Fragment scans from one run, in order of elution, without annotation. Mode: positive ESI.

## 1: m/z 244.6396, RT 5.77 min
(242.1369 100)
(233.1313 97)
(224.1275 35)
(215.1218 16)
(206.1103 9)
(203.0966 8)
(194.1038 7)
(139.0025 6)
(219.0942 6)
(226.1047 6)

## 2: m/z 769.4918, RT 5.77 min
(373.2746 100)
(355.2638 59)
(279.2335 38)
(374.2798 30)
(356.2671 26)
(280.2302 11)
(136.0779 7)
(391.3033 6)
(159.1161 6)
(120.0772 4)

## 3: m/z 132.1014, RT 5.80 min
(86.0951 100)
(132.0994 86)
(121.9640 46)
(108.9912 11)
(87.0924 10)
(89.0407 10)
(113.9944 9)
(88.0099 8)
(90.9036 7)
(103.9526 6)

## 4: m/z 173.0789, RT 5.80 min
(173.0780 100)
(131.9266 19)
(150.0135 11)
(168.0140 7)
(171.0598 6)
(121.0050 6)
(170.9865 6)
(149.0053 5)
(149.9282 5)
(167.9248 5)

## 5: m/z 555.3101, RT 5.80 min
(555.3073 100)
(454.2966 28)
(413.2431 22)
(455.3150 16)
(472.3055 14)
(552.3086 12)
(189.1600 10)
(85.0291 10)
(542.4907 10)
(129.0991 9)

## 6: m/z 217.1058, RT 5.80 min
(217.1050 100)
(195.0187 13)
(174.9573 11)
(142.9480 9)
(196.2509 8)
(175.1189 7)
(105.0434 7)
(199.0689 7)
(149.0149 6)
(135.0756 6)

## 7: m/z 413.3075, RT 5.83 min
(413.3044 100)
(395.2968 15)
(355.2718 14)
(411.3053 13)
(85.0242 11)
(339.2605 11)
(397.3100 11)
(357.2813 11)
(157.0990 10)
(131.0843 8)

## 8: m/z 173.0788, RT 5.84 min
(173.0786 100)
(149.9390 21)
(131.9276 18)
(150.0142 9)
(149.0035 8)
(127.0955 6)
(154.9655 6)
(133.0960 6)
(112.9547 5)
(142.0490 4)

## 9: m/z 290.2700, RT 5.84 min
(290.2713 100)
(243.2493 24)
(122.0764 12)
(278.1577 10)
(242.2490 8)
(255.2515 8)
(285.1070 8)
(88.0713 7)
(176.0202 7)
(254.2400 7)

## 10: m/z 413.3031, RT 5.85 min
(413.3087 100)
(85.0273 24)
(410.7537 23)
(395.2921 21)
(411.2172 17)
(411.2507 17)
(411.2845 16)
(235.1323 15)
(173.1291 12)
(395.1806 12)

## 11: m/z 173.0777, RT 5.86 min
(173.0779 100)
(132.0025 22)
(149.9407 21)
(131.9301 16)
(125.9638 11)
(130.0624 10)
(155.9733 9)
(150.0189 8)
(130.9924 6)
(114.9461 5)

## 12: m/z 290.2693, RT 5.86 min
(290.2701 100)
(242.2476 31)
(225.1152 11)
(266.9262 10)
(288.1553 10)
(163.0122 9)
(288.2455 8)
(258.0841 8)
(274.0900 8)
(254.2630 7)

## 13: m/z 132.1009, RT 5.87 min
(132.0997 100)
(86.0948 95)
(113.9630 48)
(121.9668 29)
(87.0979 12)
(114.9596 10)
(78.9982 10)
(111.0227 10)
(119.9680 9)
(122.0159 8)

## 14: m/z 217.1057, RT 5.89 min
(217.1051 100)
(188.1244 11)
(194.0866 9)
(84.9571 6)
(155.9711 6)
(115.0473 6)
(167.1424 6)
(184.9298 6)
(211.0075 6)
(176.9535 5)

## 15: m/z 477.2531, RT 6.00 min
(449.2598 100)
(450.2643 28)
(413.2394 20)
(337.2566 13)
(428.3021 13)
(227.1417 11)
(431.2455 9)
(474.3423 9)
(475.2643 9)
(451.2615 8)

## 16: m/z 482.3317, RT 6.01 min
(428.2999 100)
(446.3104 47)
(482.3341 47)
(464.3203 28)
(337.2524 24)
(319.2425 24)
(429.3010 21)
(75.0242 17)
(162.1126 16)
(213.1629 15)

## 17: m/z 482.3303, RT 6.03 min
(428.2995 100)
(446.3093 69)
(482.3318 64)
(464.3209 38)
(162.1129 36)
(75.0237 26)
(429.3055 24)
(337.2050 19)
(338.2561 16)
(337.2548 16)

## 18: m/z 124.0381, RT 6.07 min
(124.0382 100)
(100.0368 5)
(113.9645 5)
(100.9343 4)
(81.0672 4)

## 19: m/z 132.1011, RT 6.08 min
(86.0947 100)
(132.0998 93)
(90.9476 9)
(113.9656 7)
(113.9489 6)
(121.9626 6)
(122.0137 6)
(90.9020 5)
(109.9330 5)

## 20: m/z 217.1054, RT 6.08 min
(217.1042 100)
(206.1187 11)
(155.0862 11)
(213.0009 9)
(145.0330 9)
(196.1124 8)
(131.0008 8)
(151.9347 8)
(111.0522 7)
(213.0982 7)

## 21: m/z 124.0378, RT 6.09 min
(124.0379 100)
(113.9602 20)
(80.0528 6)

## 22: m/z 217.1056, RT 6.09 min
(217.1026 100)
(155.9919 12)
(207.1134 10)
(114.9564 10)
(130.0394 10)
(133.9260 9)
(195.1081 9)
(199.1142 9)
(169.0655 8)
(158.0047 8)

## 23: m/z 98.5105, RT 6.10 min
(96.0089 100)
(87.0043 71)
(77.9954 50)
(95.9872 20)

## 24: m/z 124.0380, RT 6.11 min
(124.0383 100)
(113.9618 24)
(88.9630 7)
(114.9606 5)
(104.8930 4)

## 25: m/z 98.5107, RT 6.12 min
(96.0087 100)
(87.0010 60)
(82.9947 28)
(79.0844 27)
(81.9973 17)
(94.9582 9)

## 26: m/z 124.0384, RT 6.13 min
(124.0388 100)
(120.9758 5)
(84.0798 5)
(100.9878 5)
(107.0093 4)
(102.9664 4)
(90.9474 4)
(113.9614 3)

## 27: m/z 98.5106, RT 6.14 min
(87.0026 100)
(96.0070 70)
(90.9442 10)
(88.9464 8)
(91.9436 6)

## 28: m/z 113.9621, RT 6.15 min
(113.9624 100)
(90.9445 24)
(108.9568 13)
(90.9978 11)
(102.0100 10)
(85.0698 8)
(99.9465 5)

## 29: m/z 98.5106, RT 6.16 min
(87.0013 100)
(96.0081 72)
(86.0043 15)
(91.9487 11)
(87.0760 8)

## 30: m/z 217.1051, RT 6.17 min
(217.1056 100)
(174.9610 11)
(193.1327 10)
(155.0567 9)
(192.1040 9)
(133.9271 8)
(207.0859 7)
(98.0581 6)
(162.0950 6)
(165.2005 4)

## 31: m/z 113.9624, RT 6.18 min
(113.9624 100)
(91.0001 31)
(102.0089 19)
(103.0072 14)
(91.9978 13)
(90.9449 10)
(100.0052 8)
(108.9552 7)

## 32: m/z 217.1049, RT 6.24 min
(217.1059 100)
(175.0979 18)
(79.0500 13)
(161.1169 11)
(200.1025 11)
(130.0963 10)
(202.1378 9)
(160.9414 7)
(194.9672 7)
(148.9592 7)

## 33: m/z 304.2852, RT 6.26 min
(304.2864 100)
(276.1527 13)
(277.1439 12)
(149.1321 12)
(260.1534 12)
(270.1291 12)
(220.9263 11)
(91.0550 10)
(153.0008 9)
(286.2697 9)

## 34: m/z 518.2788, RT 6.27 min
(495.2665 100)
(449.2577 56)
(431.2498 37)
(395.2271 34)
(413.2385 32)
(467.2682 30)
(496.2699 20)
(432.2541 15)
(450.2611 14)
(414.2360 14)

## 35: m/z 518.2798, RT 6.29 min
(495.2638 100)
(431.2509 60)
(449.2598 58)
(467.2674 56)
(413.2378 53)
(432.2552 28)
(450.2616 21)
(496.2665 20)
(414.2422 19)
(468.2768 18)

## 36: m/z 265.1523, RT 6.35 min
(244.1182 100)
(109.0997 74)
(205.0936 74)
(207.0957 67)
(163.1488 66)
(245.1378 63)
(140.9923 59)
(214.1041 59)
(213.1009 58)
(235.1177 56)

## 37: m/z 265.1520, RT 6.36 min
(113.9628 100)
(246.1194 75)
(123.1126 61)
(245.1418 61)
(117.0656 58)
(147.1169 55)
(255.1272 55)
(247.1309 52)
(153.0551 50)
(205.0901 50)

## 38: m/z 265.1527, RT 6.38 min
(113.9667 100)
(235.1210 87)
(244.1176 71)
(205.0994 69)
(83.0822 67)
(228.9924 59)
(234.8537 56)
(149.0508 49)
(195.0697 49)
(188.0762 45)

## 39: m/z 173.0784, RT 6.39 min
(173.0770 100)
(150.0130 37)
(149.9396 35)
(132.0019 17)
(131.9268 14)
(143.9740 10)
(130.0487 7)
(119.0470 6)
(131.0250 6)
(132.8879 5)

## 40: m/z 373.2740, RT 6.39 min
(355.2646 100)
(373.2756 83)
(357.2790 57)
(356.2689 30)
(309.2595 27)
(145.1001 17)
(337.2580 16)
(147.1155 11)
(81.0690 10)
(358.2805 10)

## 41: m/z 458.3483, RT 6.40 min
(458.3510 100)
(315.2536 10)
(410.2652 6)
(414.2635 5)
(381.2604 5)
(139.1119 5)
(410.7651 4)
(95.0835 4)
(440.2976 4)
(415.2842 4)

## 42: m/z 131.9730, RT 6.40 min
(86.0933 100)
(131.9712 31)
(78.9925 15)
(103.9546 11)
(106.0130 11)

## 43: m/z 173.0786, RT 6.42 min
(173.0790 100)
(149.9400 43)
(150.0146 9)
(167.9522 8)
(131.0231 8)
(151.9372 8)
(148.9823 6)
(131.9258 6)
(146.0352 5)
(149.9643 5)

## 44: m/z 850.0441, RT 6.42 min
(807.9924 100)
(850.0458 26)
(809.0054 12)
(847.5281 10)
(675.9765 8)
(86.0976 5)
(695.9956 5)
(761.0621 5)
(848.4434 4)

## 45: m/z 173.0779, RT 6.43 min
(173.0773 100)
(131.9300 34)
(149.9419 18)
(150.0092 11)
(133.9274 8)
(118.9630 7)
(154.9658 6)
(166.9569 6)
(126.9695 6)
(116.0674 6)

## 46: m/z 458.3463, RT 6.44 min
(458.3478 100)
(85.0272 11)
(129.0716 9)
(439.3210 9)
(456.1770 9)
(95.0835 9)
(379.2465 8)
(199.0691 8)
(417.2603 8)
(123.1141 7)

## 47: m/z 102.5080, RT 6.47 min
(88.0211 100)
(79.0172 41)
(90.9989 12)

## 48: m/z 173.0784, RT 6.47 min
(173.0774 100)
(150.0145 14)
(149.9415 12)
(131.9302 6)
(132.0010 6)
(108.9866 5)
(130.0579 4)
(131.9469 4)
(155.1482 4)
(90.9009 4)

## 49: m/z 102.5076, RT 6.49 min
(88.0225 100)
(79.0164 56)
(97.0263 16)
(91.0011 14)

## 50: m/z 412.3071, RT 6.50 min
(412.3077 100)
(119.0845 39)
(121.0988 10)
(337.2173 8)
(410.3275 8)
(299.1805 7)
(376.1621 7)
(281.1331 6)
(391.1435 6)
(119.0495 6)

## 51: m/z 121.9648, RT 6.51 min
(121.9652 100)
(113.9622 11)
(119.0266 7)
(97.0273 6)

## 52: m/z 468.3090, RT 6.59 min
(184.0738 100)
(468.3099 76)
(185.0768 7)
(124.9983 5)

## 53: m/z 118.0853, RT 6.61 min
(118.0844 100)
(108.9581 8)
(98.0098 6)

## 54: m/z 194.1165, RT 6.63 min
(194.1176 100)
(135.0447 35)
(171.9579 16)
(109.9562 16)
(107.9579 15)
(151.9455 11)
(192.1263 11)
(177.1179 10)
(185.9937 9)
(152.0663 9)

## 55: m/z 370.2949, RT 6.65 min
(370.2961 100)
(85.0258 33)
(268.2644 23)
(355.2624 17)
(311.2242 12)
(144.1035 7)
(191.1830 5)
(269.2663 5)
(87.0393 4)
(147.1181 4)

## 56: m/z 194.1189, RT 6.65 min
(194.1169 100)
(135.0426 27)
(171.9604 24)
(170.9756 19)
(172.9822 14)
(153.9568 14)
(151.0989 14)
(153.9768 14)
(155.9693 13)
(171.9926 13)

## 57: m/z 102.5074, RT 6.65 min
(88.0220 100)
(79.0173 29)
(97.0274 19)
(90.9995 10)
(84.9618 9)
(79.0779 5)

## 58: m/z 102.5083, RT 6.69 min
(88.0218 100)
(79.0154 43)
(97.0255 25)
(98.9398 11)
(88.1052 10)
(80.0134 8)
(90.0175 8)
(85.9599 5)

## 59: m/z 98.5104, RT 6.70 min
(96.0079 100)
(87.0031 94)
(77.9952 23)
(86.0043 13)
(94.9160 12)
(95.0035 10)

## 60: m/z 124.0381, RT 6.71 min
(124.0376 100)
(91.0171 6)

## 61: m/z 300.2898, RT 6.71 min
(300.2906 100)
(282.2802 23)
(270.2874 18)
(250.1010 14)
(119.0825 13)
(283.1388 13)
(251.1264 13)
(267.0305 13)
(112.0451 13)
(143.0237 12)

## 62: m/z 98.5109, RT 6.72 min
(96.0088 100)
(87.0013 97)
(77.9964 37)
(95.0099 37)
(96.9970 35)
(88.0058 25)
(86.8884 24)

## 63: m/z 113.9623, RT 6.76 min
(113.9631 100)
(90.9474 38)
(100.0062 16)
(90.9932 13)
(91.0108 11)
(91.9943 11)
(108.9549 10)
(90.9327 9)

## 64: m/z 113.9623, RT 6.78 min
(113.9621 100)
(91.9993 17)
(103.0084 15)
(90.9444 12)
(109.0130 11)
(85.0616 8)

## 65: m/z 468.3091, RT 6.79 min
(468.3097 100)
(184.0736 74)
(104.1049 23)
(124.9987 8)
(185.0771 6)
(450.2927 5)
(285.2435 5)
(466.3575 3)

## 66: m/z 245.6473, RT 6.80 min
(234.1359 100)
(105.0633 28)
(178.0961 25)
(243.1548 22)
(229.9681 18)
(241.0923 17)
(225.0952 17)
(195.0258 17)
(133.0999 16)
(158.0782 16)

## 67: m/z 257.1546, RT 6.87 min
(234.1382 100)
(225.1318 96)
(246.1477 73)
(243.1419 44)
(237.1472 29)
(184.0931 18)
(170.0792 15)
(93.0681 10)
(107.0834 10)
(255.1547 10)

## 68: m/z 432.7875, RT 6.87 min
(412.2757 100)
(357.2796 95)
(421.2798 62)
(431.2466 56)
(413.2380 51)
(412.7778 41)
(403.2684 37)
(421.7837 30)
(358.2821 25)
(414.2409 23)

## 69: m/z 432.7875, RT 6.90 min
(357.2798 100)
(412.2749 79)
(421.2800 71)
(431.2484 55)
(412.7740 49)
(413.2377 40)
(403.2725 28)
(421.7833 27)
(358.2826 23)
(395.2253 18)

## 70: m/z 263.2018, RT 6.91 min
(263.2040 100)
(133.0922 19)
(161.1377 16)
(179.1030 15)
(112.9681 15)
(127.0844 15)
(157.0975 15)
(161.0968 13)
(193.1288 12)
(195.0810 12)

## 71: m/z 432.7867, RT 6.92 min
(421.2859 100)
(413.2408 91)
(412.7734 89)
(357.2748 72)
(412.2726 68)
(369.2393 65)
(431.2476 64)
(421.7967 63)
(358.2840 46)
(422.2842 43)

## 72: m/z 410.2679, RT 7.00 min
(329.2428 100)
(347.2585 63)
(410.2681 58)
(238.2516 33)
(330.2548 29)
(256.2639 21)
(392.2569 15)
(97.0612 15)
(304.8355 11)
(304.1474 10)

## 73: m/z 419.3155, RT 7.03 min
(134.0262 100)
(401.3057 84)
(383.2944 52)
(159.1189 38)
(173.1311 33)
(131.0868 28)
(137.1006 22)
(285.2353 21)
(355.2614 21)
(402.3112 20)

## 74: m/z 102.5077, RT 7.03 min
(88.0222 100)
(79.0149 44)
(97.0273 9)

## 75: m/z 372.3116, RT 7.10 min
(372.3121 100)
(85.0268 19)
(357.2815 4)
(313.2340 4)
(314.2434 2)
(355.2292 2)
(253.2177 2)
(175.1512 1)
(370.2885 1)
(152.9935 1)

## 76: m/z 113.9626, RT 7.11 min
(113.9610 100)
(90.9459 48)
(91.0009 39)
(92.0029 38)
(100.9417 13)
(108.9564 9)

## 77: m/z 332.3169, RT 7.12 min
(332.3173 100)
(296.2963 18)
(95.0835 12)
(314.3007 8)
(96.0948 7)
(237.1916 7)
(109.0889 6)
(315.3008 6)
(285.2907 6)
(321.8688 6)

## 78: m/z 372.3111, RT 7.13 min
(372.3126 100)
(85.0267 26)
(313.2402 6)
(357.2757 3)
(314.2427 3)
(144.0994 2)
(300.9154 2)
(370.1841 2)
(145.0632 2)
(155.0976 2)

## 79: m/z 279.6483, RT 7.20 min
(240.0973 100)
(184.0763 88)
(213.9544 41)
(104.1052 30)
(244.9517 25)
(269.9787 25)
(181.0249 24)
(124.9979 23)
(180.9564 22)
(195.9438 21)

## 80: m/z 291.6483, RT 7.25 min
(240.0998 100)
(184.0721 93)
(104.1073 40)
(86.0947 32)
(216.9791 17)
(136.9307 16)
(180.9563 16)
(283.1470 16)
(255.1339 14)
(119.0852 14)

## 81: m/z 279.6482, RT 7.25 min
(136.9281 100)
(184.0734 96)
(188.9229 81)
(124.9940 69)
(240.0942 63)
(118.9186 62)
(181.0300 62)
(147.1176 60)
(191.0014 54)
(228.9887 54)

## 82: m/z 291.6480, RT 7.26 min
(240.0985 100)
(184.0741 68)
(86.0944 31)
(124.9995 29)
(180.9572 22)
(241.1033 21)
(181.0262 17)
(104.1059 16)
(136.9337 13)
(211.0607 13)

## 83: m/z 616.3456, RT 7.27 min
(616.3482 100)
(286.0687 68)
(243.0252 26)
(207.0075 26)
(287.0735 16)
(184.0721 14)
(598.3463 13)
(385.2869 13)
(479.1927 11)
(268.0577 10)

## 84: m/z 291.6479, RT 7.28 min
(184.0723 100)
(240.0999 95)
(86.0928 19)
(136.9323 17)
(255.1281 16)
(131.0042 15)
(210.9701 14)
(112.9911 14)
(246.9838 12)
(117.0776 12)

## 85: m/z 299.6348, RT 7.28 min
(291.1255 100)
(104.1054 80)
(256.0058 76)
(184.0720 60)
(282.2851 53)
(188.9257 52)
(86.0934 46)
(240.0058 42)
(224.9232 35)
(294.1087 35)

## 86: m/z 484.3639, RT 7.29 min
(484.3636 100)
(482.3252 26)
(184.0745 18)
(397.2101 10)
(481.3473 7)
(481.3000 7)
(104.1055 7)
(311.2601 6)
(135.1164 5)
(277.2165 5)

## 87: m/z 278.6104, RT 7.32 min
(184.0728 100)
(240.1019 59)
(172.9541 39)
(188.9241 39)
(192.9634 39)
(190.9659 36)
(250.1109 35)
(268.1264 34)
(211.9631 32)
(170.9121 30)

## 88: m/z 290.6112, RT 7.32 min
(184.0740 100)
(213.9552 100)
(172.9551 66)
(154.9358 58)
(136.9284 48)
(228.9829 48)
(118.9202 47)
(261.1518 46)
(257.0174 44)
(269.9757 43)

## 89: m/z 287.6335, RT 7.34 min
(256.0028 100)
(240.1022 73)
(184.0798 55)
(104.1051 43)
(279.0981 25)
(136.9298 23)
(81.0661 23)
(272.0169 22)
(254.0096 21)
(229.9880 20)

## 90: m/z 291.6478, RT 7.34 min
(184.0721 100)
(124.9984 82)
(154.9415 53)
(91.0535 51)
(118.9222 51)
(172.9532 51)
(104.1040 50)
(228.9775 46)
(284.1318 45)
(226.9427 45)

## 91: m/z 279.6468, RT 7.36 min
(184.0719 100)
(104.1076 47)
(109.1005 37)
(149.0219 36)
(188.9233 34)
(118.9210 32)
(226.9424 29)
(213.9552 29)
(172.9517 28)
(228.9767 27)

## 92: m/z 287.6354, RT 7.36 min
(256.0059 100)
(184.0762 90)
(240.0991 89)
(241.0990 41)
(196.9301 35)
(104.1075 31)
(170.9139 30)
(93.0679 29)
(81.0663 27)
(166.9759 26)

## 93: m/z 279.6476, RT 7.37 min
(184.0755 100)
(226.9388 69)
(243.2175 59)
(271.1453 55)
(198.9662 54)
(104.1078 44)
(175.1474 44)
(112.9894 42)
(244.9552 42)
(100.9690 41)

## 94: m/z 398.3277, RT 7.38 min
(398.3282 100)
(85.0267 38)
(95.0863 5)
(135.1143 5)
(339.2642 4)
(301.2553 3)
(370.9625 3)
(237.2168 3)
(299.2373 3)
(289.2577 3)

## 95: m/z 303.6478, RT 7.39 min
(212.2365 100)
(184.0760 73)
(188.9270 58)
(284.2909 55)
(229.9900 36)
(210.9788 35)
(91.0501 33)
(149.0103 33)
(214.0749 33)
(292.8621 33)

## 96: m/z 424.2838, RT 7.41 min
(424.2848 100)
(252.2693 48)
(270.2819 16)
(406.2740 8)
(381.2387 5)
(254.2840 5)
(253.2705 4)
(422.3279 3)
(384.2163 3)
(155.0096 2)

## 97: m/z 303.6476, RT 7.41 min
(212.2372 100)
(295.1252 71)
(184.0676 59)
(285.3031 54)
(124.9976 53)
(240.1025 49)
(154.9413 45)
(161.1318 45)
(300.9871 45)
(268.1339 44)

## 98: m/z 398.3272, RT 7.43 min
(398.3287 100)
(85.0267 48)
(233.0407 4)
(339.2683 4)
(338.6618 3)
(253.2070 3)
(304.1642 3)
(157.0563 3)
(354.2718 3)
(246.8915 3)

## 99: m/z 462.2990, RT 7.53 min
(462.2993 100)
(290.2850 33)
(308.2952 10)
(444.2871 7)
(291.2917 7)
(155.0092 5)
(388.2628 4)
(299.2605 4)
(445.2961 3)
(135.1155 2)

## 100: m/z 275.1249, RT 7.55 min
(213.9541 100)
(269.9819 95)
(244.9486 58)
(226.9433 48)
(97.0998 39)
(83.0826 38)
(85.1002 38)
(270.9808 38)
(210.9662 37)
(264.1182 29)

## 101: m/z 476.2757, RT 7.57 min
(476.2776 100)
(433.2337 81)
(313.2758 27)
(434.2402 17)
(415.2193 11)
(449.1907 10)
(473.2747 7)
(339.2950 7)
(195.0052 7)
(299.2618 6)

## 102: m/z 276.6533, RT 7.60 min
(256.0016 100)
(213.9573 99)
(188.9234 87)
(184.0714 78)
(269.9828 59)
(104.1085 42)
(214.9457 39)
(226.9426 37)
(270.9896 33)
(194.1084 29)

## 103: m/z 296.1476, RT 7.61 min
(256.0045 100)
(95.0842 40)
(196.9322 40)
(239.2372 39)
(213.9558 37)
(188.9261 36)
(226.9463 36)
(269.9841 35)
(294.1448 35)
(214.9428 30)

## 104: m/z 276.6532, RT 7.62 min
(184.0750 100)
(256.0012 100)
(167.0463 97)
(104.1060 79)
(152.9005 77)
(137.1340 76)
(211.9235 67)
(269.9879 65)
(159.1152 64)
(198.9680 64)

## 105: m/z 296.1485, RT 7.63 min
(256.0041 100)
(184.0739 71)
(294.1472 69)
(237.9911 60)
(274.0103 55)
(214.9464 45)
(196.9279 44)
(270.9668 43)
(285.1413 38)
(239.2353 33)

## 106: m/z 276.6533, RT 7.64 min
(256.0043 100)
(136.9313 83)
(83.0827 80)
(123.0771 80)
(81.0683 76)
(231.9715 68)
(85.0954 66)
(137.1327 55)
(228.9645 54)
(226.0277 51)

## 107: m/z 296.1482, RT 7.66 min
(256.0027 100)
(237.9921 53)
(240.0953 45)
(276.1349 45)
(184.0762 34)
(294.1441 33)
(236.0020 31)
(214.9429 31)
(277.1490 29)
(252.9553 27)

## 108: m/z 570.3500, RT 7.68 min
(184.0728 100)
(570.3467 58)
(568.3376 28)
(516.3066 25)
(509.2646 22)
(122.0590 13)
(176.0915 13)
(124.9982 12)
(185.0756 9)
(220.0349 8)

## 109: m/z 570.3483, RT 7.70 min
(184.0721 100)
(570.3447 61)
(568.3369 38)
(516.3090 34)
(158.0802 21)
(509.2640 18)
(104.1049 14)
(176.0915 12)
(122.0591 10)
(517.3110 9)

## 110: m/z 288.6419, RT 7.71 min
(240.0996 100)
(256.0038 26)
(214.9376 20)
(184.0744 15)
(188.9271 13)
(213.9567 12)
(277.1467 11)
(196.9312 11)
(135.0542 9)
(109.0986 9)

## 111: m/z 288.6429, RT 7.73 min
(240.1004 100)
(256.0046 44)
(184.0720 36)
(214.9434 23)
(170.9133 19)
(130.9997 17)
(269.9824 17)
(188.9237 17)
(247.1176 16)
(104.1053 14)

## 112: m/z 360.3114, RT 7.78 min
(342.3019 100)
(360.3119 87)
(282.2821 53)
(264.2703 38)
(343.3066 33)
(324.2914 23)
(265.2626 14)
(102.0529 11)
(300.2932 10)
(283.2858 10)

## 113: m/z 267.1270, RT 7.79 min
(188.9227 100)
(244.9497 50)
(213.9532 46)
(265.2558 41)
(231.9651 29)
(259.1083 28)
(111.1141 24)
(263.3091 24)
(95.0848 24)
(152.9024 22)

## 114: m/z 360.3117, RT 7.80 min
(342.3003 100)
(360.3118 65)
(282.2809 62)
(264.2694 53)
(324.2922 32)
(343.3048 27)
(265.2567 16)
(300.2909 12)
(342.2548 10)
(358.3283 10)

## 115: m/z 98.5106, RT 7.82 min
(96.0075 100)
(87.0019 73)
(77.9934 34)
(86.0055 28)

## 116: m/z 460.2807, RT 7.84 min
(460.2818 100)
(417.2382 52)
(176.9933 18)
(418.2401 17)
(399.2288 12)
(451.2185 8)
(308.9494 6)
(266.2897 5)
(172.9532 5)
(228.9754 5)

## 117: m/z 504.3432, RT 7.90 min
(504.3439 100)
(502.3277 86)
(365.3042 85)
(445.2686 81)
(104.1043 45)
(443.2558 45)
(501.3515 25)
(366.3107 25)
(446.2757 20)
(444.2578 18)

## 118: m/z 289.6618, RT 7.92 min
(256.0081 100)
(240.1006 74)
(184.0722 54)
(214.9426 33)
(86.0946 25)
(170.9169 22)
(234.2427 20)
(141.1245 17)
(188.9270 17)
(255.1452 17)

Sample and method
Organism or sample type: Mus musculus
Mass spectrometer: maXis
Preparation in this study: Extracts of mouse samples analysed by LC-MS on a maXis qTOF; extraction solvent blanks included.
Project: Steatohepatitis progresses to cancer via immunosuppression of HCC
